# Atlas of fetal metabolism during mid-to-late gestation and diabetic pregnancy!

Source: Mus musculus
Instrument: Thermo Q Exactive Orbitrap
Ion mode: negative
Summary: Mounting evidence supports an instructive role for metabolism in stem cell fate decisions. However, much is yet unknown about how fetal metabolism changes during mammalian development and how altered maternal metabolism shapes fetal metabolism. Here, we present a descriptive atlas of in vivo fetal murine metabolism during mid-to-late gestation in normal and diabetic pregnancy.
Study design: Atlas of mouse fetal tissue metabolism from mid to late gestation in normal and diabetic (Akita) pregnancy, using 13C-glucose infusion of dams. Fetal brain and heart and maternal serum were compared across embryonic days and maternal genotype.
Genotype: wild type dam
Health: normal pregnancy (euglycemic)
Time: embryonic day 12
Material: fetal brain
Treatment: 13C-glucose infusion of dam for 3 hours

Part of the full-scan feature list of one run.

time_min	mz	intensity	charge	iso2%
0.38	184.9298	1.9e4	-	-
0.43	182.9989	1.9e4	-	-
0.55	182.9338	9.4e4	-	-
0.55	184.9305	2.7e4	-	-
0.66	103.9187	1.3e4	-	-
0.83	166.0644	1.6e4	-	-
0.89	166.0772	3.5e4	-	-
0.95	166.0599	2.1e4	-	-
1.01	182.9867	8.1e4	-	-
1.01	166.0305	3.4e4	-	-
1.01	184.9842	1.5e4	-	-
1.01	94.9914	1.3e4	-	-
1.01	94.9693	1.2e4	-	-
1.06	167.0522	2.3e4	-	-
1.12	182.9299	4.2e4	-	-
1.12	184.9514	3.1e4	-	-
1.17	154.9456	1.8e4	-	-
1.23	166.0471	1.8e4	-	-
1.29	182.9560	8.6e4	-	-
1.39	864.5728	2.1e5	-	-
1.39	416.7592	1.7e5	-	-
1.39	861.5458	1.7e5	-	-
1.39	909.5470	1.6e5	-	-
1.39	911.5612	1.5e5	-	-
1.39	881.5161	1.5e5	-	-
1.39	882.5216	1.5e5	-	-
1.39	92.7268	1.2e5	-	-
1.44	774.5392	2.2e5	-	-
1.44	681.2938	1.9e5	-	-
1.44	740.5205	1.7e5	1	-
1.44	894.5827	1.4e5	1	-
1.44	470.2548	1.4e5	-	-
1.44	367.3569	1.3e5	-	-
1.44	337.2043	1.1e5	-	-
1.44	88.0604	1.1e5	-	-
1.44	121.3209	7.3e4	-	-
1.48	255.1784	2.3e5	-	-
1.48	337.3103	2.2e5	-	-
1.48	716.5209	2.1e5	1	-
1.48	297.2788	2.0e5	-	-
1.48	283.2006	1.9e5	-	-
1.48	255.2706	1.9e5	-	-
1.48	892.5679	1.8e5	-	-
1.48	77.4778	1.7e5	-	-
1.48	283.3084	1.7e5	-	-
1.48	421.2248	1.6e5	-	-
1.48	564.3421	1.4e5	-	-
1.48	326.1462	1.4e5	-	-
1.48	485.1696	1.3e5	-	-
1.48	307.1934	1.3e5	-	-
1.48	303.1987	1.2e5	-	-
1.48	329.2480	9.5e4	-	-
1.48	284.1358	8.8e4	-	-
1.48	321.2096	7.7e4	-	-
1.48	90.9518	7.3e4	-	-
1.48	88.1726	6.3e4	-	-
1.53	613.5390	2.2e5	-	-
1.53	536.5028	2.2e5	-	-
1.53	310.3108	1.7e5	-	-
1.53	796.5542	1.6e5	-	-
1.53	776.5565	1.5e5	-	-
1.53	736.4904	1.4e5	-	-
1.53	227.2471	1.4e5	-	-
1.53	814.5211	1.3e5	-	-
1.53	307.2746	1.3e5	-	-
1.53	91.1757	1.1e5	-	-
1.53	305.2471	1.1e5	-	-
1.53	896.5970	1.1e5	-	-
1.53	688.4898	1.0e5	-	-
1.53	381.2298	8.5e4	-	-
1.53	802.5730	6.8e4	-	-
1.58	280.2294	2.3e5	-	-
1.58	283.2941	2.2e5	-	-
1.58	270.2068	1.9e5	-	-
1.58	280.2244	1.8e5	-	-
1.58	283.2374	1.8e5	-	-
1.58	241.0710	1.8e5	-	-
1.58	335.1854	1.7e5	-	-
1.58	311.2217	1.5e5	-	-
1.58	88.0612	1.5e5	-	-
1.58	585.5080	1.4e5	-	-
1.58	243.1956	1.3e5	-	-
1.58	763.5580	1.2e5	-	-
1.58	341.1775	1.2e5	-	-
1.58	321.1727	1.2e5	-	-
1.58	417.3209	1.2e5	-	-
1.58	278.1270	1.2e5	-	-
1.58	275.1672	1.1e5	-	-
1.58	700.5264	1.1e5	-	-
1.58	223.0272	1.0e5	-	-
1.58	284.2165	9.8e4	-	-
1.58	323.1679	8.1e4	-	-
1.63	431.3361	2.1e5	-	-
1.63	341.2791	2.0e5	-	-
1.63	255.2860	2.0e5	-	-
1.63	373.2945	2.0e5	-	-
1.63	371.2787	2.0e5	-	-
1.63	401.3254	1.9e5	-	-
1.63	322.2375	1.9e5	-	-
1.63	508.4712	1.8e5	-	-
